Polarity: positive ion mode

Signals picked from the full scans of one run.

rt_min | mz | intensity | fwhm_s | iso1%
16.15 | 591.550 | 6.2e1 | 7 | -
16.15 | 562.543 | 4.8e1 | 16 | -
16.15 | 754.516 | 3.6e1 | 11 | -
16.15 | 494.461 | 2.2e1 | 9 | -
16.16 | 590.563 | 6.0e1 | 9 | -
16.16 | 548.511 | 3.6e1 | 6 | -
16.16 | 674.438 | 3.3e1 | 6 | -
16.16 | 605.586 | 3.3e1 | 5 | -
16.16 | 536.522 | 3.2e1 | 3 | -
16.16 | 690.692 | 3.0e1 | 7 | -
16.16 | 549.517 | 2.8e1 | 9 | -
16.16 | 563.538 | 2.8e1 | 8 | -
16.16 | 688.681 | 2.5e1 | 6 | -
16.16 | 140.999 | 2.5e1 | 3 | -
16.17 | 604.591 | 5.2e1 | 3 | -
16.17 | 540.551 | 4.5e1 | 14 | -
16.17 | 595.608 | 2.8e1 | 8 | -
16.17 | 674.446 | 2.7e1 | 6 | -
16.17 | 619.607 | 2.6e1 | 4 | -
16.17 | 110.021 | 2.5e1 | 5 | -
16.17 | 284.916 | 1.9e1 | 3 | -
16.17 | 559.508 | 1.6e1 | 5 | -
16.17 | 643.588 | 1.4e1 | 7 | -
16.18 | 512.525 | 3.5e1 | 4 | -
16.18 | 551.530 | 3.2e1 | 3 | -
16.18 | 649.656 | 2.8e1 | 6 | -
16.18 | 621.621 | 2.6e1 | 5 | -
16.18 | 633.626 | 2.6e1 | 4 | -
16.18 | 401.289 | 2.6e1 | 15 | -
16.18 | 525.522 | 2.1e1 | 4 | -
16.18 | 927.229 | 1.5e1 | 4 | -
16.18 | 481.446 | 1.4e1 | 6 | -
16.19 | 593.586 | 3.8e1 | 16 | -
16.19 | 635.638 | 3.3e1 | 5 | -
16.19 | 223.992 | 2.7e1 | 16 | -
16.19 | 617.586 | 2.3e1 | 3 | -
16.19 | 615.551 | 2.1e1 | 5 | -
16.19 | 698.659 | 2.1e1 | 4 | -
16.19 | 730.486 | 2.1e1 | 3 | -
16.19 | 665.443 | 1.9e1 | 11 | -
16.19 | 531.467 | 1.8e1 | 5 | -
16.19 | 615.419 | 1.8e1 | 3 | -
16.19 | 519.465 | 1.4e1 | 3 | -
16.19 | 606.590 | 5.3e1 | 4 | -
16.19 | 554.572 | 5.2e1 | 6 | -
16.19 | 602.567 | 4.6e1 | 12 | -
16.19 | 599.413 | 3.8e1 | 4 | -
16.19 | 600.425 | 2.8e1 | 3 | -
16.19 | 250.184 | 2.2e1 | 6 | -
16.19 | 654.602 | 1.7e1 | 6 | -
16.19 | 702.515 | 1.5e1 | 5 | -
16.19 | 170.101 | 1.4e1 | 3 | -
16.20 | 782.577 | 5.6e1 | 8 | -
16.20 | 582.604 | 5.5e1 | 5 | -
16.20 | 610.616 | 3.7e1 | 5 | -
16.20 | 674.659 | 3.3e1 | 10 | -
16.20 | 143.961 | 3.3e1 | 5 | -
16.20 | 871.519 | 1.7e1 | 5 | -
16.21 | 622.629 | 5.2e1 | 23 | -
16.21 | 672.640 | 3.0e1 | 7 | -
16.21 | 628.582 | 2.7e1 | 5 | -
16.21 | 102.129 | 2.1e1 | 6 | -
16.21 | 523.501 | 2.0e1 | 12 | -
16.21 | 495.467 | 1.3e1 | 5 | -
16.22 | 413.273 | 2.8e1 | 10 | -
16.23 | 568.583 | 6.1e1 | 36 | 45
16.23 | 601.435 | 5.3e1 | 5 | -
16.23 | 184.991 | 5.2e1 | 8 | -
16.23 | 620.610 | 4.9e1 | 3 | -
16.23 | 630.590 | 4.4e1 | 16 | -
16.23 | 646.635 | 3.8e1 | 7 | -
16.23 | 579.570 | 3.8e1 | 6 | -
16.23 | 760.597 | 3.6e1 | 6 | -
16.23 | 563.529 | 3.2e1 | 4 | -
16.23 | 686.643 | 2.8e1 | 5 | -
16.23 | 783.589 | 2.4e1 | 4 | -
16.23 | 600.554 | 2.2e1 | 3 | -
16.23 | 542.570 | 1.9e1 | 6 | -
16.23 | 715.205 | 1.4e1 | 9 | -
16.23 | 102.093 | 1.4e1 | 4 | -
16.24 | 576.550 | 5.2e1 | 9 | -
16.24 | 357.264 | 3.0e1 | 5 | -
16.24 | 674.458 | 2.9e1 | 5 | -
16.24 | 619.596 | 2.7e1 | 5 | -
16.24 | 533.474 | 2.2e1 | 5 | -
16.24 | 555.559 | 2.1e1 | 9 | -
16.24 | 587.535 | 2.1e1 | 5 | -
16.24 | 339.349 | 1.8e1 | 8 | -
16.24 | 660.640 | 4.5e1 | 10 | 46
16.24 | 624.638 | 4.2e1 | 9 | -
16.24 | 676.672 | 3.5e1 | 4 | -
16.24 | 510.507 | 3.1e1 | 6 | -
16.24 | 399.316 | 2.5e1 | 6 | -
16.24 | 520.478 | 2.4e1 | 5 | -
16.24 | 243.892 | 2.3e1 | 2 | -
16.24 | 563.534 | 2.0e1 | 6 | -
16.24 | 110.018 | 2.0e1 | 4 | -
16.24 | 429.318 | 1.8e1 | 11 | -
16.24 | 694.722 | 1.8e1 | 6 | -
16.24 | 544.489 | 1.7e1 | 4 | -
16.24 | 427.355 | 1.6e1 | 4 | -
16.24 | 527.423 | 1.5e1 | 5 | -
16.25 | 644.622 | 3.6e1 | 10 | -
16.25 | 678.687 | 3.5e1 | 9 | -
16.25 | 638.657 | 3.4e1 | 12 | -
16.25 | 553.560 | 3.2e1 | 5 | -
16.25 | 496.480 | 3.2e1 | 5 | -
16.25 | 508.491 | 2.6e1 | 4 | -
16.25 | 498.512 | 2.4e1 | 13 | -
16.25 | 573.519 | 2.3e1 | 4 | -
16.26 | 581.586 | 2.9e1 | 15 | -
16.26 | 609.418 | 2.5e1 | 4 | -
16.26 | 623.630 | 2.3e1 | 8 | -
16.26 | 584.626 | 1.7e1 | 5 | -
16.27 | 569.384 | 2.0e1 | 4 | -
16.27 | 487.379 | 1.6e1 | 6 | -
16.28 | 658.621 | 4.1e1 | 5 | -
16.28 | 526.530 | 3.3e1 | 5 | -
16.28 | 570.601 | 2.2e1 | 4 | -
16.28 | 545.480 | 2.1e1 | 5 | -
16.28 | 541.568 | 1.7e1 | 4 | -
16.28 | 685.462 | 1.6e1 | 5 | -
16.28 | 634.150 | 1.4e1 | 4 | -
16.29 | 621.609 | 4.0e1 | 4 | -
16.29 | 182.196 | 3.0e1 | 8 | -
16.29 | 385.293 | 2.6e1 | 9 | -
16.29 | 547.507 | 2.2e1 | 5 | -
16.29 | 639.660 | 2.2e1 | 7 | -
16.29 | 112.088 | 1.5e1 | 4 | -
16.30 | 146.984 | 4.8e1 | 26 | -
16.30 | 524.523 | 3.9e1 | 6 | -
16.30 | 141.001 | 3.4e1 | 7 | -
16.30 | 537.520 | 3.0e1 | 3 | -
16.30 | 103.957 | 2.4e1 | 16 | -
16.30 | 702.684 | 1.9e1 | 4 | -
16.30 | 620.616 | 5.2e1 | 12 | -
16.30 | 616.586 | 4.1e1 | 10 | -
16.30 | 637.643 | 2.7e1 | 6 | -
16.30 | 690.697 | 2.2e1 | 6 | -
16.30 | 223.996 | 2.1e1 | 7 | -
16.30 | 934.641 | 2.0e1 | 7 | -
16.30 | 658.498 | 1.7e1 | 5 | -
16.31 | 596.619 | 4.3e1 | 11 | -
16.31 | 602.574 | 4.0e1 | 5 | -
16.31 | 605.578 | 3.8e1 | 12 | -
16.31 | 666.694 | 2.7e1 | 7 | -
16.31 | 625.656 | 2.0e1 | 5 | -
16.31 | 484.381 | 1.9e1 | 5 | -
16.31 | 707.491 | 1.8e1 | 2 | -
16.31 | 511.502 | 1.6e1 | 5 | -
16.31 | 319.302 | 1.6e1 | 3 | -
16.31 | 679.684 | 1.4e1 | 4 | -
16.31 | 715.205 | 1.4e1 | 9 | -
16.31 | 440.352 | 1.4e1 | 5 | -
16.32 | 582.599 | 5.1e1 | 13 | -
16.32 | 406.334 | 4.0e1 | 11 | -
16.32 | 610.637 | 3.9e1 | 3 | -
16.32 | 660.650 | 3.3e1 | 4 | -
16.32 | 401.291 | 3.0e1 | 5 | -
16.32 | 521.494 | 1.6e1 | 6 | -
16.33 | 607.598 | 3.6e1 | 9 | -
16.33 | 508.480 | 2.9e1 | 3 | -
16.33 | 572.516 | 2.7e1 | 5 | -
16.33 | 573.520 | 2.6e1 | 4 | -
16.33 | 273.172 | 2.1e1 | 3 | -
16.33 | 661.636 | 2.0e1 | 4 | -
16.33 | 716.696 | 2.0e1 | 6 | -
16.33 | 145.959 | 1.8e1 | 6 | -
16.34 | 560.508 | 2.6e1 | 4 | -
16.34 | 535.510 | 1.7e1 | 3 | -
16.34 | 250.182 | 1.4e1 | 5 | -
16.35 | 634.632 | 5.3e1 | 5 | -
16.35 | 522.505 | 3.4e1 | 14 | -
16.35 | 628.582 | 2.9e1 | 6 | -
16.35 | 520.491 | 2.8e1 | 6 | -
16.35 | 586.532 | 2.7e1 | 7 | -
16.35 | 663.669 | 2.4e1 | 4 | -
16.35 | 542.560 | 2.3e1 | 3 | -
16.35 | 619.604 | 2.2e1 | 4 | -
16.35 | 141.988 | 2.2e1 | 6 | -
16.35 | 610.627 | 4.9e1 | 15 | -
16.35 | 652.670 | 3.1e1 | 5 | -
16.35 | 525.516 | 2.0e1 | 3 | -
16.35 | 533.381 | 1.9e1 | 5 | -
16.36 | 662.647 | 3.8e1 | 7 | -
16.36 | 547.497 | 2.0e1 | 6 | -
16.36 | 102.089 | 1.6e1 | 3 | -
16.36 | 702.699 | 1.5e1 | 2 | -
16.36 | 598.534 | 1.5e1 | 4 | -
16.37 | 648.646 | 5.1e1 | 15 | -
16.37 | 143.964 | 2.9e1 | 12 | -
16.37 | 939.599 | 2.8e1 | 6 | -
16.37 | 523.506 | 2.3e1 | 11 | -
16.37 | 599.533 | 2.0e1 | 6 | -
16.37 | 575.537 | 2.0e1 | 3 | -
16.37 | 518.478 | 1.4e1 | 6 | -
16.37 | 497.490 | 1.3e1 | 3 | -
16.38 | 102.131 | 2.2e1 | 15 | -
16.38 | 680.699 | 2.0e1 | 5 | -
16.38 | 555.578 | 1.9e1 | 5 | -
